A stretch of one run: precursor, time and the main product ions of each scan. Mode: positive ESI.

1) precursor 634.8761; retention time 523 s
104.107|0.140;
158.962|0.525;
184.071|0.365;
185.080|0.166;
200.947|0.146;
203.174|0.120;
226.952|1.000;
288.920|0.131;
289.153|0.122;
294.940|0.160;
303.947|0.128;
328.085|0.131;
331.345|0.105;
364.891|0.105;
430.913|0.131;
440.881|0.105;
450.396|0.105;
565.275|0.120;
565.403|0.105;
609.890|0.111;
614.445|0.111;
615.432|0.134

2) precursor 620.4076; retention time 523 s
177.118|0.191;
200.948|0.127;
216.916|0.146;
216.937|0.179;
226.952|0.233;
260.936|0.118;
278.901|0.148;
301.164|0.176;
315.159|0.118;
336.936|0.121;
347.907|0.118;
362.931|0.179;
372.900|0.127;
424.890|0.112;
433.951|0.118;
435.379|0.182;
482.981|0.197;
483.261|0.139;
485.424|0.133;
516.241|0.142;
547.149|0.146;
620.410|1.000

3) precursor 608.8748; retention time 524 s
101.060|0.129;
158.963|0.089;
174.956|0.091;
200.954|1.000;
218.917|0.114;
226.951|0.173;
242.952|0.095;
247.145|0.097;
265.961|0.102;
305.139|0.083;
336.931|0.114;
362.918|0.114;
378.911|0.085;
385.229|0.127;
388.866|0.072;
404.907|0.068;
413.283|0.097;
423.378|0.063;
436.371|0.068;
473.250|0.068;
536.361|0.095;
605.364|0.076

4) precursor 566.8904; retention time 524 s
158.961|0.592;
173.089|0.086;
225.275|0.086;
226.950|1.000;
227.951|0.096;
235.146|0.089;
272.911|0.091;
285.937|0.086;
295.938|0.098;
297.065|0.091;
310.923|0.100;
313.282|0.079;
321.154|0.114;
353.183|0.103;
365.196|0.086;
385.221|0.079;
393.230|0.114;
479.261|0.096;
481.233|0.096;
485.139|0.149;
500.300|0.093;
505.423|0.128

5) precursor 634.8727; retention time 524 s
104.108|0.310;
135.120|0.176;
158.964|0.342;
163.112|0.176;
184.073|0.812;
226.952|1.000;
227.951|0.268;
280.902|0.141;
294.946|0.208;
357.272|0.182;
362.936|0.236;
381.270|0.192;
406.322|0.163;
421.231|0.144;
429.275|0.144;
430.917|0.169;
450.422|0.166;
504.243|0.156;
598.362|0.249;
598.405|0.144;
631.385|0.179;
632.448|0.326

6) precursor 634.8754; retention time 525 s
104.109|0.179;
143.090|0.120;
158.966|0.181;
184.076|0.253;
226.952|1.000;
278.110|0.108;
292.936|0.103;
294.936|0.213;
302.077|0.137;
353.243|0.110;
362.925|0.190;
437.241|0.105;
447.386|0.105;
449.395|0.131;
453.273|0.120;
465.253|0.110;
569.353|0.105;
586.388|0.160;
598.410|0.209;
598.905|0.260;
599.406|0.116;
632.463|0.116

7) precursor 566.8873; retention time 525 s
104.105|0.088;
158.960|0.150;
159.963|0.092;
160.971|0.090;
184.066|0.103;
189.079|0.094;
226.952|1.000;
227.961|0.193;
228.956|0.212;
235.128|0.080;
266.076|0.113;
291.956|0.094;
294.945|0.103;
297.106|0.086;
362.925|0.084;
371.153|0.123;
384.253|0.096;
482.259|0.074;
507.242|0.105;
545.340|0.135;
564.412|0.080;
564.505|0.092

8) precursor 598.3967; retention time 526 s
226.953|0.064;
235.149|0.062;
265.972|0.073;
293.256|0.062;
294.939|0.059;
303.094|0.079;
327.938|0.061;
327.992|0.059;
333.177|0.057;
362.932|0.073;
385.244|0.069;
394.882|0.068;
431.917|0.078;
465.365|0.069;
532.374|0.070;
537.232|0.059;
568.450|0.072;
595.416|0.060;
595.935|0.083;
596.178|0.065;
596.372|0.059;
598.397|1.000

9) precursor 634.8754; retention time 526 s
104.107|0.076;
150.014|0.075;
158.961|0.203;
173.037|0.079;
184.077|0.334;
219.111|0.086;
226.949|1.000;
226.993|0.072;
263.175|0.085;
277.178|0.083;
281.135|0.073;
288.034|0.098;
322.122|0.085;
362.926|0.167;
430.916|0.098;
575.279|0.083;
595.342|0.076;
598.393|0.116;
598.895|0.200;
599.423|0.076;
614.444|0.081;
632.464|0.170

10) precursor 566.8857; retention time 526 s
90.975|0.100;
158.964|0.420;
159.963|0.082;
162.947|0.096;
183.069|0.104;
223.142|0.104;
226.951|1.000;
228.092|0.042;
228.961|0.113;
246.964|0.102;
292.936|0.127;
295.048|0.102;
310.933|0.076;
392.221|0.127;
483.042|0.064;
505.298|0.078;
507.248|0.111;
520.264|0.078;
520.427|0.131;
533.365|0.073;
564.358|0.171;
565.346|0.073

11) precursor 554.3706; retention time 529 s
130.995|0.136;
200.961|0.120;
243.946|0.142;
245.079|0.158;
268.957|0.118;
280.895|0.118;
281.209|0.131;
284.700|0.142;
298.181|0.136;
313.187|0.152;
330.733|0.107;
336.929|0.171;
352.903|0.118;
352.929|0.118;
389.129|0.158;
464.245|0.166;
472.904|0.158;
549.466|0.147;
549.699|0.104;
551.361|0.160;
552.362|0.123;
554.371|1.000

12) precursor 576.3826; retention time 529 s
206.169|0.171;
222.141|0.150;
226.954|0.171;
249.114|0.129;
249.155|0.126;
288.917|0.124;
292.231|0.163;
303.937|0.132;
304.194|0.161;
337.094|0.124;
345.206|0.171;
362.927|0.124;
377.232|0.126;
378.911|0.142;
404.911|0.118;
437.878|0.124;
442.872|0.140;
525.429|0.153;
570.312|0.116;
573.403|0.161;
574.435|0.147;
576.387|1.000

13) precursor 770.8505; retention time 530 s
158.968|0.173;
184.072|0.214;
226.949|1.000;
294.935|0.148;
299.202|0.139;
357.234|0.136;
362.927|0.360;
365.946|0.129;
369.193|0.151;
430.918|0.429;
434.913|0.158;
439.870|0.142;
498.907|0.183;
545.415|0.148;
565.280|0.167;
683.806|0.180;
709.863|0.161;
715.531|0.164;
750.591|0.142;
768.499|0.129;
768.598|0.132;
769.266|0.129

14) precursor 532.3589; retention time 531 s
90.977|0.041;
133.986|0.052;
144.082|0.056;
200.951|0.090;
217.107|0.064;
262.921|0.061;
289.895|0.065;
357.170|0.046;
362.926|0.046;
387.251|0.057;
403.311|0.047;
409.147|0.061;
423.304|0.077;
430.988|0.049;
465.225|0.088;
471.274|0.052;
473.292|0.080;
473.398|0.050;
474.329|0.055;
498.921|0.041;
502.877|0.054;
532.360|1.000

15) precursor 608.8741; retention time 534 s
90.977|0.114;
158.963|0.136;
200.953|1.000;
201.957|0.084;
209.083|0.097;
221.116|0.095;
226.951|0.261;
237.174|0.093;
249.155|0.106;
255.971|0.127;
321.879|0.114;
334.964|0.145;
336.086|0.099;
336.935|0.199;
364.243|0.080;
375.939|0.097;
381.290|0.093;
385.257|0.095;
406.274|0.089;
520.383|0.132;
579.307|0.140;
607.292|0.240

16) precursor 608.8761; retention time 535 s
129.990|0.103;
200.953|1.000;
226.955|0.097;
228.953|0.101;
243.940|0.105;
249.184|0.076;
265.898|0.080;
265.963|0.082;
268.929|0.076;
269.862|0.074;
270.981|0.088;
301.209|0.101;
336.927|0.158;
341.243|0.078;
366.902|0.084;
378.939|0.074;
404.902|0.097;
446.914|0.099;
470.363|0.090;
547.268|0.269;
548.258|0.074;
607.292|0.827

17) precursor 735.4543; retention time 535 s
155.109|0.585;
156.115|0.245;
158.958|0.237;
226.953|0.628;
227.951|0.229;
263.127|0.194;
312.969|0.186;
329.251|0.249;
419.281|0.206;
427.265|0.285;
430.232|0.289;
464.892|0.194;
498.904|0.194;
521.350|0.257;
571.297|0.233;
619.375|0.352;
619.380|0.656;
620.379|0.458;
650.854|0.190;
664.476|0.198;
723.850|0.186;
735.462|1.000

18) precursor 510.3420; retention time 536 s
104.118|0.093;
184.069|0.089;
207.082|0.092;
226.954|0.205;
239.952|0.079;
244.966|0.095;
307.951|0.067;
315.905|0.067;
329.236|0.092;
374.989|0.057;
381.165|0.052;
391.256|0.056;
467.346|0.072;
471.395|0.089;
473.896|0.089;
485.371|0.054;
489.792|0.075;
507.301|0.079;
508.385|0.184;
508.443|0.090;
508.596|0.054;
510.345|1.000

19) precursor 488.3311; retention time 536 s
140.958|0.046;
166.092|0.046;
200.955|0.113;
216.923|0.109;
218.920|0.076;
226.962|0.049;
264.931|0.039;
285.097|0.042;
285.931|0.040;
349.266|0.041;
375.190|0.029;
420.198|0.044;
423.296|0.046;
423.329|0.048;
426.348|0.039;
448.388|0.051;
456.172|0.025;
473.514|0.017;
482.102|0.022;
485.100|0.036;
485.227|0.074;
488.332|1.000

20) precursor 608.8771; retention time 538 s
135.000|0.326;
155.006|0.157;
158.968|0.157;
184.079|0.190;
200.954|1.000;
202.953|0.140;
234.146|0.178;
243.943|0.199;
265.963|0.154;
268.288|0.140;
270.978|0.172;
281.192|0.151;
294.990|0.140;
329.243|0.220;
336.931|0.460;
337.923|0.136;
345.269|0.160;
404.903|0.160;
431.914|0.142;
536.596|0.154;
606.413|0.237;
607.299|0.276

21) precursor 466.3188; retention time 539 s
129.985|0.064;
130.003|0.087;
158.968|0.064;
222.126|0.060;
224.094|0.067;
226.954|0.113;
230.923|0.074;
262.920|0.063;
265.961|0.086;
302.160|0.093;
328.684|0.068;
329.182|0.066;
329.242|0.291;
330.248|0.223;
332.948|0.071;
385.174|0.061;
394.364|0.087;
397.270|0.074;
398.240|0.077;
463.666|0.073;
463.782|0.130;
466.322|1.000

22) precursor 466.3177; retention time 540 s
90.977|0.116;
123.042|0.132;
158.965|0.165;
226.951|0.194;
233.072|0.116;
251.119|0.119;
262.949|0.103;
270.997|0.186;
279.186|0.124;
305.160|0.158;
329.238|0.158;
337.174|0.101;
362.936|0.114;
385.190|0.176;
397.226|0.109;
407.209|0.119;
427.365|0.103;
429.275|0.158;
463.311|0.124;
463.384|0.124;
464.773|0.150;
466.318|1.000

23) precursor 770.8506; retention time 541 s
158.967|0.189;
184.071|0.369;
200.956|0.183;
226.953|1.000;
230.932|0.209;
243.930|0.139;
294.938|0.150;
297.099|0.156;
362.928|0.501;
364.934|0.142;
377.324|0.162;
391.338|0.142;
404.919|0.171;
430.916|0.442;
439.862|0.150;
446.889|0.147;
497.113|0.162;
498.917|0.159;
507.856|0.136;
625.874|0.150;
694.411|0.147;
706.832|0.136

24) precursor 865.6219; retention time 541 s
200.948|0.068;
226.947|0.077;
294.935|0.088;
388.846|0.066;
439.228|0.086;
454.838|0.088;
465.210|0.110;
530.363|0.075;
547.233|0.079;
582.866|0.070;
592.825|0.105;
595.867|0.073;
624.869|0.106;
663.209|0.068;
664.173|0.068;
694.505|0.075;
708.823|0.081;
718.825|0.070;
728.800|0.077;
732.711|0.064;
835.796|0.110;
865.614|1.000

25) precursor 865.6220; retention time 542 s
158.965|0.131;
179.068|0.117;
186.059|0.158;
200.951|0.135;
226.953|0.244;
243.968|0.113;
294.928|0.104;
391.075|0.083;
472.917|0.117;
491.237|0.102;
495.323|0.079;
498.912|0.108;
527.891|0.106;
570.797|0.122;
650.859|0.106;
676.886|0.095;
697.194|0.099;
729.510|0.095;
757.400|0.088;
806.563|0.135;
848.861|0.117;
865.615|1.000

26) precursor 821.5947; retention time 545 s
150.134|0.186;
158.963|0.169;
200.956|0.383;
226.950|0.298;
264.103|0.159;
355.263|0.153;
413.879|0.159;
427.265|0.190;
443.330|0.210;
459.353|0.173;
491.221|0.183;
498.917|0.173;
540.902|0.169;
561.879|0.153;
608.890|0.264;
620.407|0.264;
621.422|0.153;
624.865|0.149;
688.406|0.173;
752.382|0.173;
819.560|0.176;
821.594|1.000

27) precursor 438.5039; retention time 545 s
90.981|0.048;
97.043|0.052;
124.115|0.035;
171.058|0.041;
174.956|0.037;
270.317|0.015;
301.215|0.048;
311.120|0.047;
335.270|0.029;
346.288|0.024;
371.169|0.043;
371.307|0.057;
415.070|0.034;
436.343|0.048;
436.480|0.034;
438.503|1.000

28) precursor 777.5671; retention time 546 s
184.069|0.105;
226.950|0.322;
242.890|0.092;
252.904|0.113;
268.947|0.071;
276.930|0.084;
310.921|0.076;
336.933|0.151;
362.926|0.079;
363.927|0.072;
404.915|0.112;
413.259|0.066;
515.907|0.071;
574.865|0.084;
587.242|0.069;
606.211|0.077;
620.400|0.074;
675.355|0.087;
719.509|0.087;
766.349|0.094;
774.270|0.081;
777.573|1.000

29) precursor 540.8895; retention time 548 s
135.003|0.137;
158.965|0.101;
174.957|0.130;
184.077|0.087;
192.076|0.108;
200.953|1.000;
205.082|0.127;
216.945|0.132;
226.947|0.125;
230.935|0.111;
242.946|0.123;
252.885|0.111;
268.937|0.077;
306.921|0.135;
320.873|0.079;
329.125|0.084;
336.933|0.139;
357.166|0.111;
373.119|0.108;
403.294|0.120;
498.379|0.103;
499.335|0.111

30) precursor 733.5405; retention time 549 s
158.966|0.136;
193.192|0.077;
200.947|0.076;
242.924|0.167;
243.941|0.089;
268.940|0.100;
279.226|0.131;
294.935|0.082;
321.136|0.076;
356.189|0.103;
360.332|0.091;
362.913|0.074;
379.934|0.137;
392.280|0.094;
393.299|0.476;
394.305|0.211;
399.240|0.077;
434.311|0.091;
516.290|0.115;
663.417|0.105;
692.822|0.077;
733.542|1.000

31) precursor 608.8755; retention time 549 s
129.985|0.094;
134.999|0.113;
200.954|1.000;
202.964|0.126;
216.916|0.103;
226.952|0.224;
249.114|0.122;
268.950|0.103;
269.933|0.105;
270.136|0.099;
272.940|0.109;
310.951|0.092;
336.930|0.239;
337.931|0.092;
338.996|0.080;
378.915|0.117;
383.886|0.088;
404.924|0.120;
404.974|0.103;
406.939|0.109;
474.285|0.105;
605.394|0.124

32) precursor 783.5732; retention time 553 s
393.297|1.000;
394.300|0.278;
413.266|0.517;
414.270|0.165;
415.273|0.047

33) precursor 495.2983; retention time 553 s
153.005|0.144;
158.967|0.637;
216.934|0.108;
220.935|0.183;
226.946|0.177;
351.797|0.095;
359.216|0.131;
360.318|0.098;
361.199|0.154;
375.240|0.127;
382.305|0.167;
393.953|0.082;
419.277|0.072;
434.150|0.108;
451.246|0.392;
457.227|0.183;
459.408|0.180;
489.216|0.072;
490.718|0.101;
493.270|0.111;
493.303|0.134;
495.302|1.000

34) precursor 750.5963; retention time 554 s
158.968|0.076;
200.952|0.107;
226.950|0.113;
270.971|0.131;
283.108|0.088;
302.056|0.097;
336.915|0.086;
362.933|0.075;
377.294|0.099;
384.164|0.076;
393.300|0.081;
412.746|0.086;
413.266|1.000;
414.268|0.520;
414.323|0.105;
416.917|0.083;
475.318|0.083;
510.794|0.076;
541.893|0.079;
648.399|0.109;
659.821|0.081;
663.871|0.088

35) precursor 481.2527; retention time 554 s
107.968|0.103;
129.988|0.130;
133.103|0.116;
140.088|0.184;
162.936|0.105;
168.078|0.119;
171.006|0.103;
189.017|0.143;
194.059|0.178;
226.943|0.157;
275.155|0.084;
301.138|0.408;
302.148|0.135;
329.258|0.116;
344.264|0.154;
365.177|0.138;
379.819|0.141;
413.261|1.000;
414.267|0.359;
415.285|0.073;
421.223|0.143;
431.294|0.165

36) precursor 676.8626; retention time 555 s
158.964|0.341;
200.952|0.400;
226.956|0.321;
227.948|0.164;
268.947|0.154;
336.924|1.000;
340.343|0.184;
362.927|0.243;
379.915|0.144;
404.918|0.574;
405.059|0.171;
405.917|0.233;
413.262|0.138;
456.117|0.141;
472.903|0.249;
473.814|0.203;
474.958|0.148;
511.919|0.171;
591.334|0.134;
605.388|0.151;
651.850|0.157;
674.530|0.151

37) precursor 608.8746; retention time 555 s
129.985|0.091;
135.006|0.081;
158.970|0.107;
167.982|0.097;
183.112|0.093;
199.152|0.121;
200.952|1.000;
226.951|0.256;
242.943|0.091;
245.082|0.129;
246.124|0.109;
265.956|0.103;
273.098|0.109;
311.928|0.083;
336.926|0.250;
423.395|0.109;
446.961|0.085;
561.704|0.099;
576.374|0.107;
592.365|0.105;
606.897|0.087;
607.211|0.095

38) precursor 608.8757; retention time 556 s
90.977|0.111;
158.969|0.079;
174.107|0.091;
200.954|1.000;
200.993|0.100;
201.137|0.072;
201.951|0.088;
202.961|0.099;
216.963|0.109;
221.966|0.091;
226.952|0.342;
239.971|0.091;
268.943|0.081;
336.922|0.143;
337.937|0.149;
388.819|0.090;
393.325|0.111;
394.281|0.099;
440.209|0.081;
457.316|0.108;
605.402|0.077;
606.593|0.073

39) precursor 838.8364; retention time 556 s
158.968|0.162;
173.076|0.223;
200.956|0.160;
213.149|0.125;
217.104|0.115;
226.952|0.623;
280.125|0.177;
294.938|0.580;
336.933|0.140;
362.923|0.312;
394.313|0.160;
430.912|1.000;
431.922|0.117;
437.207|0.107;
488.890|0.107;
498.908|0.400;
501.931|0.112;
520.369|0.107;
521.759|0.115;
566.889|0.130;
778.484|0.142;
833.249|0.125

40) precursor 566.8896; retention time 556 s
104.106|0.080;
158.963|0.684;
173.129|0.122;
199.157|0.091;
211.143|0.076;
226.952|1.000;
227.984|0.076;
228.962|0.082;
243.934|0.135;
245.122|0.084;
252.183|0.112;
283.201|0.072;
285.221|0.107;
294.942|0.082;
327.214|0.078;
343.194|0.080;
407.257|0.093;
496.262|0.099;
502.386|0.084;
532.354|0.112;
564.283|0.109;
564.320|0.097

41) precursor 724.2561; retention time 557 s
158.960|0.133;
244.994|0.127;
258.912|0.146;
265.966|0.104;
317.896|0.102;
336.927|0.098;
337.920|0.096;
366.913|0.094;
385.233|0.106;
437.919|0.131;
472.893|0.106;
518.355|0.137;
544.346|0.108;
619.542|0.110;
683.235|1.000;
684.239|0.540;
685.231|0.331;
685.467|0.102;
686.223|0.352;
686.426|0.112;
687.247|0.115;
701.261|0.127

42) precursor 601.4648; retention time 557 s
90.979|0.113;
135.006|0.130;
151.108|0.125;
158.964|0.388;
169.106|0.130;
197.971|0.106;
226.948|0.160;
262.114|0.106;
262.924|0.138;
263.101|0.118;
294.939|0.120;
329.231|0.113;
336.918|0.111;
362.933|0.098;
393.286|0.125;
430.925|0.142;
433.143|0.108;
437.270|0.113;
471.274|0.140;
473.302|0.138;
570.797|0.115;
601.465|1.000

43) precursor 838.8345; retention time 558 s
90.979|0.183;
184.077|0.132;
226.951|0.514;
228.952|0.134;
294.935|0.242;
362.923|0.691;
363.932|0.215;
394.886|0.140;
404.919|0.156;
422.936|0.185;
430.913|1.000;
458.858|0.124;
477.407|0.156;
499.895|0.151;
566.840|0.167;
566.897|0.124;
608.884|0.177;
634.873|0.234;
700.382|0.124;
776.458|0.126;
778.556|0.132;
836.594|0.132

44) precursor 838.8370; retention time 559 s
134.999|0.157;
173.078|0.194;
200.951|0.539;
226.949|0.511;
270.967|0.157;
345.280|0.163;
362.924|0.785;
363.934|0.219;
393.311|0.160;
430.914|1.000;
432.939|0.138;
451.343|0.148;
472.882|0.191;
498.165|0.138;
498.900|0.535;
526.853|0.148;
560.916|0.148;
632.948|0.141;
653.521|0.148;
702.872|0.163;
730.487|0.145;
778.516|0.166

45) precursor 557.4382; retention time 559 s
158.960|0.129;
200.953|0.151;
216.928|0.094;
226.950|0.170;
249.079|0.105;
283.998|0.107;
284.885|0.072;
286.907|0.127;
298.913|0.070;
352.913|0.114;
363.922|0.079;
365.317|0.114;
373.364|0.146;
375.262|0.103;
404.293|0.096;
444.691|0.068;
467.247|0.083;
470.833|0.070;
470.915|0.079;
489.325|0.142;
555.401|0.116;
557.438|1.000

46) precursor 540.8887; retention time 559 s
57.041|0.190;
109.067|0.216;
158.965|0.171;
159.968|0.219;
173.083|0.184;
184.069|0.187;
200.951|1.000;
201.044|0.106;
201.959|0.190;
220.923|0.132;
226.954|0.248;
242.964|0.148;
264.928|0.126;
265.965|0.142;
268.063|0.126;
271.167|0.158;
403.274|0.148;
498.312|0.097;
521.304|0.106;
538.307|0.174;
538.443|0.155;
539.305|0.142

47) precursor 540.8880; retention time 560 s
129.986|0.130;
130.985|0.113;
132.986|0.108;
133.986|0.120;
135.002|0.092;
158.968|0.111;
173.084|0.101;
200.954|1.000;
201.956|0.190;
226.946|0.154;
229.142|0.116;
254.289|0.140;
265.952|0.104;
269.129|0.113;
294.948|0.094;
332.799|0.125;
336.929|0.130;
378.919|0.099;
390.858|0.135;
471.364|0.092;
538.256|0.125;
538.349|0.140

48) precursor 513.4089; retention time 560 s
106.949|0.049;
156.040|0.068;
158.962|0.078;
158.983|0.026;
186.885|0.041;
197.115|0.065;
226.948|0.168;
240.896|0.049;
242.939|0.055;
252.875|0.072;
291.055|0.072;
309.885|0.046;
334.307|0.048;
362.136|0.030;
412.130|0.067;
510.316|0.049;
511.346|0.071;
511.400|0.064;
511.557|0.060;
513.410|1.000

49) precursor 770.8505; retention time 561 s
158.963|0.197;
184.075|0.111;
185.083|0.080;
226.950|1.000;
227.921|0.077;
242.924|0.075;
243.940|0.080;
294.943|0.194;
336.933|0.098;
348.895|0.077;
362.926|0.520;
383.161|0.112;
413.254|0.088;
424.181|0.075;
430.914|0.303;
431.915|0.078;
432.923|0.080;
473.904|0.103;
498.906|0.124;
566.866|0.143;
582.865|0.107;
624.854|0.078

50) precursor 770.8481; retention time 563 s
184.076|0.520;
185.079|0.156;
226.953|0.815;
229.224|0.131;
230.966|0.153;
294.938|0.159;
296.133|0.134;
296.171|0.156;
362.927|1.000;
399.165|0.136;
409.115|0.148;
413.263|0.267;
413.269|0.210;
425.326|0.134;
430.919|0.256;
431.922|0.210;
461.356|0.179;
495.018|0.151;
496.915|0.131;
498.904|0.136;
503.301|0.168;
640.851|0.139

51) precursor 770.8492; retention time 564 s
170.081|0.094;
184.076|0.118;
226.953|1.000;
227.952|0.092;
243.943|0.094;
294.936|0.253;
295.931|0.098;
316.202|0.120;
326.897|0.092;
347.206|0.102;
362.927|0.563;
363.931|0.098;
413.268|0.166;
427.236|0.098;
430.914|0.477;
436.904|0.104;
498.828|0.114;
566.810|0.128;
566.881|0.102;
702.612|0.108;
722.068|0.092;
767.573|0.136

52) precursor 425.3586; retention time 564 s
144.106|0.144;
158.965|0.132;
210.184|0.076;
313.134|0.079;
349.264|0.130;
425.360|1.000

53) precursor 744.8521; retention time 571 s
184.066|0.122;
200.954|0.655;
226.953|0.452;
227.957|0.131;
251.087|0.112;
265.962|0.109;
268.941|0.156;
270.985|0.114;
333.944|0.119;
336.925|1.000;
337.196|0.102;
394.890|0.159;
404.915|0.251;
405.836|0.122;
430.909|0.104;
433.251|0.122;
514.890|0.275;
519.112|0.117;
541.415|0.139;
672.874|0.134;
675.375|0.146;
741.464|0.104

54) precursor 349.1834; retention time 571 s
158.965|0.155;
256.273|0.195;
281.152|0.170;
284.019|0.099;
323.266|0.090;
331.182|0.093;
349.186|1.000

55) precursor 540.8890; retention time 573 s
80.116|0.128;
90.978|0.153;
134.023|0.088;
158.958|0.083;
175.130|0.074;
200.953|1.000;
201.962|0.099;
226.955|0.198;
228.958|0.144;
238.912|0.079;
242.932|0.090;
263.133|0.101;
321.112|0.085;
336.938|0.117;
385.170|0.137;
400.848|0.081;
408.269|0.099;
418.865|0.081;
475.218|0.090;
501.338|0.101;
516.368|0.193;
539.338|0.085

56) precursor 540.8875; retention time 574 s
82.919|0.064;
132.986|0.109;
135.004|0.109;
142.933|0.043;
174.951|0.068;
197.974|0.092;
200.952|1.000;
202.041|0.058;
210.085|0.045;
243.940|0.060;
265.966|0.077;
295.185|0.092;
298.917|0.092;
310.937|0.066;
378.079|0.081;
382.799|0.075;
404.905|0.049;
446.835|0.156;
462.318|0.122;
538.571|0.068;
539.209|0.070

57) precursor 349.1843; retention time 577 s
136.114|0.156;
213.116|0.150;
215.088|0.184;
226.894|0.150;
233.121|0.136;
240.162|0.150;
305.149|0.204;
318.208|0.184;
347.187|0.129;
349.184|1.000

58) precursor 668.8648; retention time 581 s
158.963|0.310;
200.953|0.133;
226.953|1.000;
228.959|0.146;
243.933|0.142;
249.158|0.161;
294.945|0.149;
311.941|0.198;
345.243|0.142;
362.925|0.353;
394.882|0.170;
404.909|0.189;
430.920|0.424;
446.889|0.130;
462.874|0.158;
498.894|0.180;
566.891|0.158;
567.914|0.226;
598.434|0.130;
634.866|0.164;
635.886|0.139;
660.807|0.161

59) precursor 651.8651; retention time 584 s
140.961|0.169;
158.964|0.201;
160.969|0.162;
200.950|0.331;
216.925|0.169;
226.950|1.000;
227.945|0.150;
243.943|0.475;
255.936|0.156;
268.934|0.153;
270.975|0.169;
310.926|0.229;
311.931|0.204;
323.169|0.153;
336.916|0.153;
362.923|0.213;
378.923|0.169;
378.989|0.213;
394.886|0.162;
430.909|0.153;
596.383|0.153;
649.439|0.150

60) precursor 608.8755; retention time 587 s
158.962|0.321;
200.953|1.000;
211.782|0.115;
226.950|0.619;
226.981|0.123;
265.960|0.247;
268.973|0.142;
336.929|0.767;
362.931|0.216;
366.915|0.121;
401.949|0.148;
404.918|0.510;
405.925|0.129;
407.129|0.129;
420.876|0.173;
472.904|0.126;
566.886|0.129;
583.882|0.129;
605.393|0.134;
606.461|0.197;
607.319|0.121;
607.373|0.181

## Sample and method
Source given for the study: Scleractinia
Mass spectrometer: maXis
Study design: Scrapings from autonomous reef monitoring structures (ARMS) deployed around Papua New Guinea along a known pH gradient were profiled by LC-MS. The study aims to relate the metabolomes of the reef communities to the pH gradient.
Preparation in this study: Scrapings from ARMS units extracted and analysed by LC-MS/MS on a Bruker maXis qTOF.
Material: ARMS unit scrapings
Method: maXis qTOF LC-MS
Setting: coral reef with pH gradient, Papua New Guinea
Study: Papua New Guinea pH gradient ARMS
